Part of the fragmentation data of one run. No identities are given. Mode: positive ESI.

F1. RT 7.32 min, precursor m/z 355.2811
m/z 355.276 intensity 100
m/z 339.293 intensity 13
m/z 265.254 intensity 9
m/z 145.106 intensity 9
m/z 296.273 intensity 9
m/z 123.118 intensity 8
m/z 225.036 intensity 7
m/z 337.310 intensity 7
m/z 353.249 intensity 7
m/z 283.238 intensity 7

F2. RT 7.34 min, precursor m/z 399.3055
m/z 399.304 intensity 100
m/z 397.329 intensity 16
m/z 382.356 intensity 10
m/z 397.262 intensity 10
m/z 135.089 intensity 8
m/z 97.104 intensity 8
m/z 99.076 intensity 7
m/z 190.145 intensity 7
m/z 155.066 intensity 7
m/z 379.330 intensity 7

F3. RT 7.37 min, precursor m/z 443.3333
m/z 441.320 intensity 100
m/z 233.072 intensity 72
m/z 441.357 intensity 59
m/z 425.319 intensity 53
m/z 359.337 intensity 35
m/z 389.120 intensity 33
m/z 287.195 intensity 31
m/z 231.192 intensity 24
m/z 389.154 intensity 24
m/z 201.124 intensity 23

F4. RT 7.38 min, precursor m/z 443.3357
m/z 443.334 intensity 100
m/z 441.316 intensity 35
m/z 233.081 intensity 17
m/z 239.165 intensity 11
m/z 137.136 intensity 9
m/z 135.082 intensity 7
m/z 212.112 intensity 7
m/z 425.334 intensity 7
m/z 409.372 intensity 7
m/z 97.097 intensity 7

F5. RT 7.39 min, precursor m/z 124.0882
m/z 124.087 intensity 100
m/z 123.123 intensity 22
m/z 123.089 intensity 12

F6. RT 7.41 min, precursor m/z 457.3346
m/z 273.100 intensity 100
m/z 289.182 intensity 97
m/z 199.025 intensity 90
m/z 329.165 intensity 89
m/z 217.041 intensity 69
m/z 255.091 intensity 58
m/z 215.186 intensity 55
m/z 455.360 intensity 49
m/z 197.014 intensity 43
m/z 390.325 intensity 37

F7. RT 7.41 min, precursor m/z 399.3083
m/z 397.275 intensity 100
m/z 397.184 intensity 96
m/z 379.302 intensity 71
m/z 341.265 intensity 62
m/z 353.351 intensity 54
m/z 147.117 intensity 53
m/z 397.374 intensity 52
m/z 175.100 intensity 49
m/z 207.219 intensity 49
m/z 299.162 intensity 48

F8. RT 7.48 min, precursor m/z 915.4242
m/z 601.309 intensity 100
m/z 602.313 intensity 25
m/z 315.093 intensity 11
m/z 603.320 intensity 7
m/z 527.233 intensity 6
m/z 259.038 intensity 4
m/z 601.153 intensity 3
m/z 501.256 intensity 3
m/z 499.240 intensity 3
m/z 471.160 intensity 3

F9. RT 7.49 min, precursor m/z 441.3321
m/z 423.322 intensity 100
m/z 423.357 intensity 54
m/z 219.177 intensity 51
m/z 293.209 intensity 51
m/z 205.198 intensity 50
m/z 217.195 intensity 44
m/z 425.326 intensity 36
m/z 439.340 intensity 35
m/z 201.168 intensity 35
m/z 424.344 intensity 33

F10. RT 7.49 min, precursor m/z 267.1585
m/z 246.054 intensity 100
m/z 249.140 intensity 88
m/z 101.096 intensity 60
m/z 209.123 intensity 38
m/z 251.248 intensity 36

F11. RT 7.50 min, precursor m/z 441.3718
m/z 423.357 intensity 100
m/z 205.156 intensity 65
m/z 95.083 intensity 61
m/z 439.351 intensity 58
m/z 233.077 intensity 52
m/z 439.298 intensity 52
m/z 357.256 intensity 51
m/z 191.172 intensity 51
m/z 424.373 intensity 49
m/z 255.174 intensity 48

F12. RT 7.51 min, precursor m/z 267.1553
m/z 267.154 intensity 100
m/z 251.217 intensity 12
m/z 250.150 intensity 12
m/z 209.068 intensity 7

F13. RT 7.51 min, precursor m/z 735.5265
m/z 735.527 intensity 100
m/z 572.456 intensity 7
m/z 337.097 intensity 6
m/z 365.120 intensity 6
m/z 338.119 intensity 6
m/z 338.238 intensity 5
m/z 338.085 intensity 5
m/z 325.224 intensity 5
m/z 310.217 intensity 5
m/z 395.247 intensity 5

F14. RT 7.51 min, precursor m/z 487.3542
m/z 485.342 intensity 100
m/z 484.370 intensity 87
m/z 141.162 intensity 70
m/z 115.076 intensity 58
m/z 190.118 intensity 56
m/z 191.181 intensity 54
m/z 468.373 intensity 52
m/z 390.188 intensity 51
m/z 237.212 intensity 46
m/z 313.228 intensity 46

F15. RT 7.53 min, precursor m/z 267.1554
m/z 267.156 intensity 100
m/z 265.230 intensity 9
m/z 159.128 intensity 8
m/z 157.106 intensity 5

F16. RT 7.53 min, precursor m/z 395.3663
m/z 395.367 intensity 100
m/z 163.142 intensity 35
m/z 297.257 intensity 29
m/z 283.261 intensity 28
m/z 352.200 intensity 27
m/z 95.085 intensity 26
m/z 261.197 intensity 23
m/z 93.068 intensity 22
m/z 245.147 intensity 20
m/z 157.095 intensity 20

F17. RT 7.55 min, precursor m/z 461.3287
m/z 443.314 intensity 100
m/z 415.312 intensity 38
m/z 444.327 intensity 32
m/z 401.291 intensity 23
m/z 443.206 intensity 20
m/z 459.332 intensity 18
m/z 397.304 intensity 17
m/z 165.160 intensity 17
m/z 459.298 intensity 16
m/z 275.173 intensity 15

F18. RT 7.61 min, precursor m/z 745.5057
m/z 745.504 intensity 100
m/z 743.462 intensity 4
m/z 337.104 intensity 4
m/z 433.288 intensity 3
m/z 743.562 intensity 3
m/z 365.134 intensity 3
m/z 411.368 intensity 3
m/z 309.265 intensity 3
m/z 417.339 intensity 3
m/z 433.339 intensity 3

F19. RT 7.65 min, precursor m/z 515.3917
m/z 515.393 intensity 100
m/z 191.183 intensity 10
m/z 513.364 intensity 5
m/z 177.114 intensity 5
m/z 453.342 intensity 5
m/z 135.083 intensity 4
m/z 257.252 intensity 4
m/z 375.264 intensity 4
m/z 495.347 intensity 4
m/z 311.240 intensity 4

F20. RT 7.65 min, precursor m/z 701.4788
m/z 701.481 intensity 100
m/z 699.448 intensity 6
m/z 365.128 intensity 6
m/z 319.052 intensity 6
m/z 151.065 intensity 5
m/z 489.313 intensity 5
m/z 525.367 intensity 5
m/z 457.264 intensity 5
m/z 551.266 intensity 5
m/z 221.126 intensity 4

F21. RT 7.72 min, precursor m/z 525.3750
m/z 525.376 intensity 100
m/z 523.356 intensity 28
m/z 313.273 intensity 3
m/z 211.085 intensity 3
m/z 451.357 intensity 3
m/z 197.123 intensity 2
m/z 141.064 intensity 2
m/z 523.264 intensity 2
m/z 483.328 intensity 2
m/z 101.069 intensity 2

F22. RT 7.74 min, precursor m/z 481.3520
m/z 481.353 intensity 100
m/z 479.306 intensity 6
m/z 479.381 intensity 4
m/z 121.100 intensity 4
m/z 273.186 intensity 4
m/z 128.150 intensity 4
m/z 321.324 intensity 3
m/z 201.110 intensity 3
m/z 479.237 intensity 3
m/z 305.276 intensity 3

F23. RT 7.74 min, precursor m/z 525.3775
m/z 525.371 intensity 100
m/z 523.357 intensity 56
m/z 161.101 intensity 7
m/z 217.155 intensity 6
m/z 187.141 intensity 6
m/z 522.346 intensity 6
m/z 385.278 intensity 5
m/z 203.167 intensity 5
m/z 243.118 intensity 5
m/z 488.363 intensity 4

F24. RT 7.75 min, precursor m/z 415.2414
m/z 415.237 intensity 100
m/z 413.377 intensity 23
m/z 413.340 intensity 22
m/z 399.299 intensity 16
m/z 309.268 intensity 15
m/z 310.257 intensity 15
m/z 137.129 intensity 15
m/z 413.246 intensity 14
m/z 283.154 intensity 13
m/z 379.338 intensity 13

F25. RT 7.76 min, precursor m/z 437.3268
m/z 437.325 intensity 100
m/z 435.280 intensity 22
m/z 324.281 intensity 21
m/z 311.278 intensity 17
m/z 435.326 intensity 14
m/z 239.145 intensity 8
m/z 419.369 intensity 8
m/z 279.226 intensity 7
m/z 279.196 intensity 7
m/z 421.348 intensity 6

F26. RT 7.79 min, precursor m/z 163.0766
m/z 163.079 intensity 100
m/z 105.033 intensity 28
m/z 98.154 intensity 15

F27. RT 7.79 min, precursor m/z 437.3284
m/z 437.323 intensity 100
m/z 311.280 intensity 44
m/z 435.345 intensity 37
m/z 189.164 intensity 37
m/z 324.267 intensity 34
m/z 233.147 intensity 32
m/z 435.304 intensity 29
m/z 173.139 intensity 27
m/z 419.354 intensity 27
m/z 215.179 intensity 25

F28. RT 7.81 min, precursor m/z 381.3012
m/z 381.302 intensity 100
m/z 379.337 intensity 21
m/z 338.340 intensity 9
m/z 203.181 intensity 9
m/z 337.314 intensity 9
m/z 284.299 intensity 8
m/z 365.284 intensity 8
m/z 111.069 intensity 8
m/z 207.209 intensity 7
m/z 158.108 intensity 7

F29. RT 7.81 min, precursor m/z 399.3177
m/z 397.331 intensity 100
m/z 91.059 intensity 71
m/z 173.087 intensity 70
m/z 195.064 intensity 68
m/z 175.103 intensity 63
m/z 127.031 intensity 59
m/z 161.074 intensity 49
m/z 397.244 intensity 47
m/z 383.334 intensity 45
m/z 356.284 intensity 44

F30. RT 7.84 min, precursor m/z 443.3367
m/z 441.337 intensity 100
m/z 215.136 intensity 58
m/z 410.341 intensity 51
m/z 423.332 intensity 43
m/z 424.363 intensity 42
m/z 217.165 intensity 39
m/z 315.090 intensity 36
m/z 371.107 intensity 33
m/z 161.128 intensity 32
m/z 217.193 intensity 31

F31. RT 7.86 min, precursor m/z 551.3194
m/z 551.321 intensity 100
m/z 549.379 intensity 42
m/z 549.343 intensity 25
m/z 549.453 intensity 10
m/z 548.331 intensity 9
m/z 271.258 intensity 9
m/z 293.215 intensity 8
m/z 97.069 intensity 8
m/z 253.059 intensity 8
m/z 397.223 intensity 8

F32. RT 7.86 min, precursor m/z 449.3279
m/z 449.326 intensity 100
m/z 409.295 intensity 14
m/z 264.112 intensity 14
m/z 447.313 intensity 13
m/z 431.387 intensity 12
m/z 95.048 intensity 12
m/z 131.088 intensity 12
m/z 273.264 intensity 12
m/z 387.372 intensity 12
m/z 265.131 intensity 12

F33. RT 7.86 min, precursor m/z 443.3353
m/z 443.331 intensity 100
m/z 441.373 intensity 38
m/z 95.089 intensity 30
m/z 441.343 intensity 25
m/z 315.084 intensity 19
m/z 173.126 intensity 17
m/z 215.169 intensity 16
m/z 319.309 intensity 15
m/z 441.283 intensity 15
m/z 201.097 intensity 15

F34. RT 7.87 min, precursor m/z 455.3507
m/z 413.339 intensity 100
m/z 191.186 intensity 87
m/z 107.084 intensity 55
m/z 189.163 intensity 55
m/z 296.209 intensity 48
m/z 435.333 intensity 48
m/z 453.313 intensity 48
m/z 157.109 intensity 47
m/z 453.367 intensity 47
m/z 247.170 intensity 44

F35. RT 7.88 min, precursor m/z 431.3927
m/z 413.379 intensity 100
m/z 414.382 intensity 31
m/z 395.368 intensity 24
m/z 159.112 intensity 16
m/z 199.145 intensity 13
m/z 429.383 intensity 11
m/z 161.142 intensity 11
m/z 133.101 intensity 11
m/z 139.116 intensity 10
m/z 201.150 intensity 9

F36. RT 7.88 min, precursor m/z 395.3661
m/z 395.362 intensity 100
m/z 229.194 intensity 16
m/z 213.164 intensity 12
m/z 201.170 intensity 10
m/z 215.165 intensity 9
m/z 91.055 intensity 9
m/z 109.108 intensity 9
m/z 85.099 intensity 9
m/z 119.088 intensity 9
m/z 375.314 intensity 9

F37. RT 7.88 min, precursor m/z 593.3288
m/z 593.326 intensity 100
m/z 591.404 intensity 19
m/z 295.229 intensity 16
m/z 293.205 intensity 14
m/z 537.271 intensity 14
m/z 275.203 intensity 13
m/z 481.204 intensity 11
m/z 191.151 intensity 11
m/z 591.281 intensity 11
m/z 535.460 intensity 11

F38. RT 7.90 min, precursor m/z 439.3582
m/z 421.343 intensity 100
m/z 437.335 intensity 70
m/z 437.301 intensity 67
m/z 173.133 intensity 39
m/z 175.148 intensity 36
m/z 178.137 intensity 36
m/z 223.176 intensity 36
m/z 235.167 intensity 34
m/z 422.259 intensity 33
m/z 283.275 intensity 32

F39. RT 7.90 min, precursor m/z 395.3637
m/z 395.362 intensity 100
m/z 393.330 intensity 46
m/z 159.112 intensity 31
m/z 201.160 intensity 23
m/z 105.072 intensity 18
m/z 145.111 intensity 16
m/z 261.252 intensity 15
m/z 215.174 intensity 15
m/z 149.130 intensity 14
m/z 109.110 intensity 13

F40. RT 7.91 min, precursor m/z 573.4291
m/z 573.431 intensity 100
m/z 365.137 intensity 14
m/z 337.104 intensity 12
m/z 337.070 intensity 6
m/z 571.392 intensity 5
m/z 391.399 intensity 5
m/z 306.266 intensity 4
m/z 368.152 intensity 4
m/z 217.114 intensity 4
m/z 233.224 intensity 4

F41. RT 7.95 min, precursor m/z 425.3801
m/z 425.385 intensity 100
m/z 407.346 intensity 51
m/z 95.086 intensity 47
m/z 180.988 intensity 41
m/z 215.181 intensity 40
m/z 191.181 intensity 37
m/z 161.129 intensity 36
m/z 151.139 intensity 31
m/z 177.169 intensity 31
m/z 203.176 intensity 29

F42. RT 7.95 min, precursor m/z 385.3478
m/z 367.338 intensity 100
m/z 368.385 intensity 50
m/z 383.322 intensity 49
m/z 159.123 intensity 33
m/z 241.189 intensity 32
m/z 213.128 intensity 32
m/z 161.137 intensity 32
m/z 97.099 intensity 31
m/z 255.203 intensity 30
m/z 109.086 intensity 29

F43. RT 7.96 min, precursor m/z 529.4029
m/z 467.337 intensity 100
m/z 151.100 intensity 45
m/z 325.116 intensity 44
m/z 163.138 intensity 43
m/z 527.345 intensity 42
m/z 175.148 intensity 41
m/z 527.389 intensity 37
m/z 269.237 intensity 37
m/z 199.058 intensity 35
m/z 189.161 intensity 35

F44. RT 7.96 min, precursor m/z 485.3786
m/z 485.384 intensity 100
m/z 483.338 intensity 4
m/z 199.136 intensity 4
m/z 277.211 intensity 3
m/z 168.961 intensity 3
m/z 189.168 intensity 3
m/z 310.330 intensity 3
m/z 467.330 intensity 3
m/z 469.109 intensity 3
m/z 95.080 intensity 3

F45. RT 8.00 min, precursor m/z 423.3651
m/z 423.362 intensity 100
m/z 269.223 intensity 28
m/z 421.308 intensity 23
m/z 267.192 intensity 18
m/z 121.108 intensity 16
m/z 407.309 intensity 16
m/z 175.055 intensity 16
m/z 197.125 intensity 16
m/z 252.200 intensity 16
m/z 237.053 intensity 15

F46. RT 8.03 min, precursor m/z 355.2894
m/z 279.232 intensity 100
m/z 353.303 intensity 82
m/z 99.062 intensity 46
m/z 93.028 intensity 45
m/z 312.162 intensity 44
m/z 95.018 intensity 41
m/z 117.072 intensity 38
m/z 95.091 intensity 36
m/z 123.124 intensity 34
m/z 237.219 intensity 34

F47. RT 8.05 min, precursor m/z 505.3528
m/z 505.349 intensity 100
m/z 461.341 intensity 17
m/z 121.108 intensity 10
m/z 193.128 intensity 8
m/z 283.266 intensity 8
m/z 502.356 intensity 8
m/z 331.216 intensity 7
m/z 503.380 intensity 7
m/z 199.131 intensity 7
m/z 456.286 intensity 7

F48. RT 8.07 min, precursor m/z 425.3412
m/z 425.344 intensity 100
m/z 423.349 intensity 49
m/z 180.988 intensity 39
m/z 105.069 intensity 19
m/z 391.256 intensity 18
m/z 157.098 intensity 18
m/z 95.034 intensity 17
m/z 367.176 intensity 17
m/z 121.097 intensity 15
m/z 184.845 intensity 15

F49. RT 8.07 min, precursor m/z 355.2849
m/z 355.283 intensity 100
m/z 353.289 intensity 36
m/z 353.328 intensity 22
m/z 217.194 intensity 16
m/z 255.224 intensity 16
m/z 252.219 intensity 15
m/z 189.169 intensity 14
m/z 335.317 intensity 14
m/z 233.225 intensity 13
m/z 291.309 intensity 13

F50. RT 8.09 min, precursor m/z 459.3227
m/z 459.321 intensity 100
m/z 457.366 intensity 17
m/z 439.360 intensity 10
m/z 440.362 intensity 5
m/z 412.358 intensity 4
m/z 411.363 intensity 4
m/z 441.360 intensity 3
m/z 439.309 intensity 3
m/z 199.018 intensity 3
m/z 427.350 intensity 3

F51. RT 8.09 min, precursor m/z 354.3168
m/z 195.061 intensity 100
m/z 331.288 intensity 89
m/z 132.094 intensity 78
m/z 221.199 intensity 64
m/z 97.050 intensity 63
m/z 335.337 intensity 55
m/z 210.138 intensity 48
m/z 332.274 intensity 43
m/z 223.021 intensity 41
m/z 337.311 intensity 41

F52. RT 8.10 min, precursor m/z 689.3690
m/z 689.374 intensity 100
m/z 117.089 intensity 39
m/z 175.132 intensity 28
m/z 479.250 intensity 25
m/z 633.293 intensity 23
m/z 686.467 intensity 22
m/z 563.366 intensity 22
m/z 687.454 intensity 21
m/z 447.300 intensity 19
m/z 233.178 intensity 16

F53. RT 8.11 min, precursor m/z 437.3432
m/z 437.340 intensity 100
m/z 229.134 intensity 7
m/z 217.124 intensity 6
m/z 313.226 intensity 6
m/z 419.348 intensity 6
m/z 241.150 intensity 6
m/z 177.166 intensity 6
m/z 287.239 intensity 6
m/z 109.103 intensity 6
m/z 163.154 intensity 6

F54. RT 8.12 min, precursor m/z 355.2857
m/z 353.294 intensity 100
m/z 121.062 intensity 62
m/z 189.149 intensity 55
m/z 117.075 intensity 49
m/z 99.066 intensity 41
m/z 117.062 intensity 38
m/z 317.246 intensity 32
m/z 289.271 intensity 28
m/z 331.300 intensity 28
m/z 303.230 intensity 25

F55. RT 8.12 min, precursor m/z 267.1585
m/z 129.986 intensity 100
m/z 110.057 intensity 69
m/z 231.211 intensity 56
m/z 121.105 intensity 45
m/z 249.144 intensity 41

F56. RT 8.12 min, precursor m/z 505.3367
m/z 463.350 intensity 100
m/z 464.297 intensity 66
m/z 463.280 intensity 41
m/z 193.128 intensity 38
m/z 207.061 intensity 36
m/z 400.189 intensity 36
m/z 502.334 intensity 34
m/z 502.811 intensity 34
m/z 379.363 intensity 32
m/z 232.095 intensity 32

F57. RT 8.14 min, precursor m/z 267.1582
m/z 267.155 intensity 100
m/z 113.128 intensity 21
m/z 123.117 intensity 13
m/z 125.096 intensity 11
m/z 135.123 intensity 5

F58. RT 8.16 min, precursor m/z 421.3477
m/z 421.344 intensity 100
m/z 419.280 intensity 13
m/z 243.207 intensity 13
m/z 227.173 intensity 11
m/z 237.053 intensity 10
m/z 187.140 intensity 10
m/z 321.130 intensity 10
m/z 271.242 intensity 10
m/z 203.175 intensity 10
m/z 107.078 intensity 10

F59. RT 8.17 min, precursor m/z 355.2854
m/z 355.284 intensity 100
m/z 331.297 intensity 27
m/z 313.280 intensity 22
m/z 321.323 intensity 12
m/z 204.182 intensity 12
m/z 295.295 intensity 11
m/z 336.196 intensity 10
m/z 244.223 intensity 10
m/z 271.230 intensity 10
m/z 179.188 intensity 9

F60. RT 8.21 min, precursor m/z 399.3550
m/z 397.380 intensity 100
m/z 381.333 intensity 66
m/z 95.081 intensity 60
m/z 219.212 intensity 57
m/z 153.130 intensity 51
m/z 254.166 intensity 51
m/z 220.201 intensity 42
m/z 275.275 intensity 37
m/z 161.129 intensity 36
m/z 355.315 intensity 34

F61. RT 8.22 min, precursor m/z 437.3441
m/z 437.344 intensity 100
m/z 435.355 intensity 24
m/z 242.169 intensity 23
m/z 233.153 intensity 20
m/z 301.210 intensity 19
m/z 367.307 intensity 19
m/z 315.230 intensity 18
m/z 421.294 intensity 18
m/z 245.240 intensity 17
m/z 164.156 intensity 16

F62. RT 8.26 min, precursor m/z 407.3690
m/z 192.183 intensity 100
m/z 173.106 intensity 95
m/z 137.100 intensity 85
m/z 168.063 intensity 82
m/z 269.243 intensity 81
m/z 177.170 intensity 68
m/z 97.092 intensity 66
m/z 203.193 intensity 65
m/z 257.242 intensity 62
m/z 351.267 intensity 62

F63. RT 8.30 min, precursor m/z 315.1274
m/z 149.058 intensity 100
m/z 105.035 intensity 22
m/z 149.032 intensity 19
m/z 313.255 intensity 19
m/z 159.024 intensity 9
m/z 150.067 intensity 8
m/z 313.211 intensity 8
m/z 150.037 intensity 6
m/z 296.249 intensity 6
m/z 313.307 intensity 6

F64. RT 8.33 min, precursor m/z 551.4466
m/z 295.225 intensity 100
m/z 249.218 intensity 37
m/z 109.103 intensity 35
m/z 173.112 intensity 34
m/z 189.119 intensity 33
m/z 241.183 intensity 26
m/z 277.223 intensity 23
m/z 177.132 intensity 22
m/z 239.208 intensity 19
m/z 296.231 intensity 19

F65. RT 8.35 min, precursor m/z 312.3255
m/z 312.324 intensity 100
m/z 233.147 intensity 9
m/z 111.105 intensity 9
m/z 149.067 intensity 8
m/z 131.089 intensity 7
m/z 102.092 intensity 7
m/z 218.156 intensity 6
m/z 213.205 intensity 5
m/z 123.118 intensity 5
m/z 307.075 intensity 5

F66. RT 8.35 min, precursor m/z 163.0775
m/z 163.074 intensity 100
m/z 163.059 intensity 77
m/z 163.026 intensity 26
m/z 163.106 intensity 20
m/z 162.086 intensity 5

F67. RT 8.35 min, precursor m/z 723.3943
m/z 723.391 intensity 100
m/z 337.098 intensity 8
m/z 447.287 intensity 6
m/z 721.389 intensity 6
m/z 667.304 intensity 6
m/z 480.860 intensity 5
m/z 193.152 intensity 5
m/z 721.464 intensity 5
m/z 245.084 intensity 5
m/z 312.200 intensity 5

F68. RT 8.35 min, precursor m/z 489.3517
m/z 489.348 intensity 100
m/z 233.112 intensity 69
m/z 487.344 intensity 33
m/z 234.121 intensity 30
m/z 487.399 intensity 18
m/z 209.123 intensity 17
m/z 487.310 intensity 17
m/z 193.142 intensity 14
m/z 93.074 intensity 13
m/z 233.051 intensity 13

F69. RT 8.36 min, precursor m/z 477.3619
m/z 477.358 intensity 100
m/z 279.225 intensity 22
m/z 308.225 intensity 12
m/z 337.102 intensity 10
m/z 475.330 intensity 10
m/z 381.352 intensity 10
m/z 197.079 intensity 8
m/z 241.196 intensity 8
m/z 180.175 intensity 8
m/z 393.298 intensity 8

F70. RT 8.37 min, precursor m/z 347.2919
m/z 329.222 intensity 100
m/z 190.115 intensity 79
m/z 239.139 intensity 69
m/z 95.083 intensity 58
m/z 247.080 intensity 54

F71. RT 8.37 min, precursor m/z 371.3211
m/z 129.052 intensity 100
m/z 147.067 intensity 76
m/z 111.048 intensity 51
m/z 101.064 intensity 40
m/z 265.236 intensity 29
m/z 260.190 intensity 22
m/z 83.078 intensity 19
m/z 241.188 intensity 18
m/z 259.179 intensity 18
m/z 129.001 intensity 17

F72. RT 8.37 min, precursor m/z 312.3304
m/z 312.331 intensity 100
m/z 275.189 intensity 14
m/z 88.074 intensity 10
m/z 181.114 intensity 10
m/z 235.197 intensity 9
m/z 225.082 intensity 9
m/z 149.056 intensity 4

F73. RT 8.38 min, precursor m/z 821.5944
m/z 821.588 intensity 100
m/z 818.661 intensity 4
m/z 818.552 intensity 4
m/z 819.466 intensity 3
m/z 817.650 intensity 3
m/z 635.248 intensity 3
m/z 289.269 intensity 3
m/z 339.166 intensity 2
m/z 271.250 intensity 2
m/z 429.237 intensity 2

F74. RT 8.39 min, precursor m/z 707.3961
m/z 707.398 intensity 100
m/z 337.111 intensity 11
m/z 651.328 intensity 7
m/z 365.142 intensity 7
m/z 157.124 intensity 7
m/z 225.037 intensity 6
m/z 315.037 intensity 6
m/z 297.023 intensity 4
m/z 653.282 intensity 4
m/z 115.076 intensity 4

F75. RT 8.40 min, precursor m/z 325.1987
m/z 325.200 intensity 100
m/z 269.145 intensity 10
m/z 110.067 intensity 6
m/z 173.129 intensity 6
m/z 283.247 intensity 5
m/z 125.106 intensity 5
m/z 121.102 intensity 5
m/z 133.084 intensity 4
m/z 199.149 intensity 4
m/z 213.170 intensity 3

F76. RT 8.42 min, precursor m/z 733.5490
m/z 733.542 intensity 100
m/z 730.525 intensity 5
m/z 731.514 intensity 3
m/z 365.134 intensity 3
m/z 731.467 intensity 2
m/z 337.096 intensity 2
m/z 730.604 intensity 2
m/z 117.084 intensity 2
m/z 309.239 intensity 1
m/z 235.038 intensity 1

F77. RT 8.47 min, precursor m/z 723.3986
m/z 723.392 intensity 100
m/z 667.304 intensity 16
m/z 667.348 intensity 14
m/z 499.150 intensity 10
m/z 611.266 intensity 9
m/z 721.518 intensity 6
m/z 465.199 intensity 5
m/z 555.183 intensity 5
m/z 521.281 intensity 5
m/z 667.261 intensity 5

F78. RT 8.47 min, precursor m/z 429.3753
m/z 427.352 intensity 100
m/z 259.171 intensity 41
m/z 409.347 intensity 34
m/z 411.347 intensity 32
m/z 209.173 intensity 29
m/z 413.383 intensity 28
m/z 95.087 intensity 26
m/z 215.145 intensity 25
m/z 270.129 intensity 25
m/z 165.083 intensity 24

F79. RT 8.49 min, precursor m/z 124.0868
m/z 124.087 intensity 100
m/z 124.050 intensity 10
m/z 123.016 intensity 4

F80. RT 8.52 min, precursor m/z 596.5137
m/z 596.510 intensity 100
m/z 297.243 intensity 42
m/z 189.124 intensity 36
m/z 579.484 intensity 35
m/z 233.227 intensity 29
m/z 577.432 intensity 27
m/z 279.234 intensity 26
m/z 203.110 intensity 25
m/z 327.171 intensity 24
m/z 170.123 intensity 23

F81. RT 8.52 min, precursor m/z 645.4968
m/z 645.493 intensity 100
m/z 253.131 intensity 13
m/z 643.455 intensity 13
m/z 643.517 intensity 13
m/z 255.097 intensity 11
m/z 183.080 intensity 9
m/z 427.361 intensity 9
m/z 215.171 intensity 8
m/z 296.190 intensity 8
m/z 590.554 intensity 8

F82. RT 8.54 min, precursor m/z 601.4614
m/z 601.460 intensity 100
m/z 424.371 intensity 24
m/z 425.374 intensity 17
m/z 423.356 intensity 8
m/z 365.145 intensity 7
m/z 345.211 intensity 7
m/z 599.411 intensity 7
m/z 493.194 intensity 6
m/z 599.358 intensity 6
m/z 599.480 intensity 6

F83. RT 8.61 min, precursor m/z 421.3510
m/z 421.352 intensity 100
m/z 404.373 intensity 28
m/z 403.375 intensity 23
m/z 151.095 intensity 19
m/z 403.335 intensity 16
m/z 243.177 intensity 14
m/z 191.183 intensity 14
m/z 237.049 intensity 12
m/z 85.103 intensity 11
m/z 419.312 intensity 10

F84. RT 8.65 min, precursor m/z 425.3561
m/z 425.354 intensity 100
m/z 180.990 intensity 13
m/z 423.360 intensity 10
m/z 161.132 intensity 9
m/z 199.000 intensity 9
m/z 207.175 intensity 9
m/z 367.180 intensity 8
m/z 121.103 intensity 8
m/z 407.379 intensity 7
m/z 206.199 intensity 7

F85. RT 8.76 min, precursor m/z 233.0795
m/z 233.080 intensity 100
m/z 233.013 intensity 12
m/z 232.160 intensity 1

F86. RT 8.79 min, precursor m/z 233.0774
m/z 233.078 intensity 100
m/z 192.091 intensity 11

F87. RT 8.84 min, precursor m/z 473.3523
m/z 473.350 intensity 100
m/z 429.377 intensity 56
m/z 430.377 intensity 46
m/z 429.206 intensity 25
m/z 157.107 intensity 19
m/z 372.299 intensity 17
m/z 429.293 intensity 16
m/z 217.159 intensity 14
m/z 471.305 intensity 13
m/z 412.357 intensity 12

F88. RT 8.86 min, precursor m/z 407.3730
m/z 203.185 intensity 100
m/z 283.241 intensity 55
m/z 341.284 intensity 42
m/z 187.102 intensity 41
m/z 107.091 intensity 40
m/z 154.165 intensity 35
m/z 216.147 intensity 34
m/z 95.089 intensity 34
m/z 335.300 intensity 32
m/z 255.210 intensity 32

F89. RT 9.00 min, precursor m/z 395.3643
m/z 393.317 intensity 100
m/z 393.289 intensity 63
m/z 213.168 intensity 52
m/z 147.119 intensity 50
m/z 145.100 intensity 47
m/z 165.154 intensity 40
m/z 202.168 intensity 40
m/z 379.349 intensity 40
m/z 105.071 intensity 39
m/z 377.308 intensity 36

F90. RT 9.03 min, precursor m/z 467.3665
m/z 467.370 intensity 100
m/z 124.088 intensity 18
m/z 303.121 intensity 10
m/z 394.458 intensity 10
m/z 283.143 intensity 9
m/z 349.170 intensity 8
m/z 433.382 intensity 8
m/z 394.324 intensity 8
m/z 285.234 intensity 7
m/z 447.401 intensity 7

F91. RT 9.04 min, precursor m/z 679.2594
m/z 365.136 intensity 100
m/z 337.105 intensity 59
m/z 366.140 intensity 31
m/z 677.495 intensity 19
m/z 337.034 intensity 8
m/z 338.094 intensity 8
m/z 199.170 intensity 7
m/z 412.356 intensity 7
m/z 365.065 intensity 7
m/z 676.496 intensity 7

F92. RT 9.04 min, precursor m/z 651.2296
m/z 337.106 intensity 100
m/z 338.107 intensity 26
m/z 124.088 intensity 9
m/z 337.033 intensity 8
m/z 649.509 intensity 8
m/z 649.458 intensity 7
m/z 365.080 intensity 7
m/z 233.186 intensity 6
m/z 325.202 intensity 6
m/z 648.475 intensity 6

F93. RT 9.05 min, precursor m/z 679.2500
m/z 365.136 intensity 100
m/z 337.104 intensity 66
m/z 677.472 intensity 25
m/z 366.137 intensity 17
m/z 338.108 intensity 8
m/z 243.100 intensity 7
m/z 676.440 intensity 6
m/z 676.474 intensity 6
m/z 473.311 intensity 6
m/z 107.078 intensity 5

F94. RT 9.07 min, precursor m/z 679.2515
m/z 365.139 intensity 100
m/z 337.108 intensity 48
m/z 366.139 intensity 34
m/z 282.729 intensity 8
m/z 677.463 intensity 7
m/z 367.148 intensity 7
m/z 199.167 intensity 6
m/z 105.067 intensity 6
m/z 237.184 intensity 6
m/z 297.285 intensity 6

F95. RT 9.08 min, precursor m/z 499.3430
m/z 499.340 intensity 100
m/z 214.178 intensity 47
m/z 270.244 intensity 21
m/z 327.147 intensity 20
m/z 467.363 intensity 19
m/z 497.409 intensity 18
m/z 482.410 intensity 17
m/z 243.217 intensity 16
m/z 261.105 intensity 16
m/z 468.386 intensity 16

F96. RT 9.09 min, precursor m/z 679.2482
m/z 365.137 intensity 100
m/z 337.097 intensity 63
m/z 366.139 intensity 20
m/z 338.099 intensity 13
m/z 677.477 intensity 12
m/z 339.106 intensity 11
m/z 675.477 intensity 8
m/z 99.084 intensity 8
m/z 338.069 intensity 8
m/z 323.169 intensity 8

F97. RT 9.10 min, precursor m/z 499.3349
m/z 270.252 intensity 100
m/z 496.396 intensity 46
m/z 379.348 intensity 34
m/z 244.221 intensity 33
m/z 326.296 intensity 30
m/z 497.411 intensity 30
m/z 242.206 intensity 29
m/z 243.199 intensity 28
m/z 214.166 intensity 26
m/z 354.315 intensity 26

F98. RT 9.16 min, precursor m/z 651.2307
m/z 337.103 intensity 100
m/z 338.105 intensity 13
m/z 411.376 intensity 9
m/z 169.107 intensity 8
m/z 117.093 intensity 6
m/z 337.037 intensity 6
m/z 517.375 intensity 5
m/z 648.606 intensity 5
m/z 649.492 intensity 5
m/z 369.305 intensity 5

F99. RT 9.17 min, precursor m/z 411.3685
m/z 409.352 intensity 100
m/z 409.305 intensity 74
m/z 196.137 intensity 55
m/z 121.105 intensity 53
m/z 124.100 intensity 48
m/z 409.068 intensity 46
m/z 107.081 intensity 45
m/z 191.144 intensity 42
m/z 293.314 intensity 41
m/z 189.132 intensity 41

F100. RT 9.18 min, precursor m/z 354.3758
m/z 337.106 intensity 100
m/z 298.326 intensity 94
m/z 209.098 intensity 84
m/z 242.219 intensity 82
m/z 186.048 intensity 78
m/z 181.046 intensity 24

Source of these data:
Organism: Homo sapiens
Instrument: maXis
Extract: 80% methanol
Clinical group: deceased
Method: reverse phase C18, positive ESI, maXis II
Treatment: decomposition of donor body outdoors
Material: skin swab
Dataset: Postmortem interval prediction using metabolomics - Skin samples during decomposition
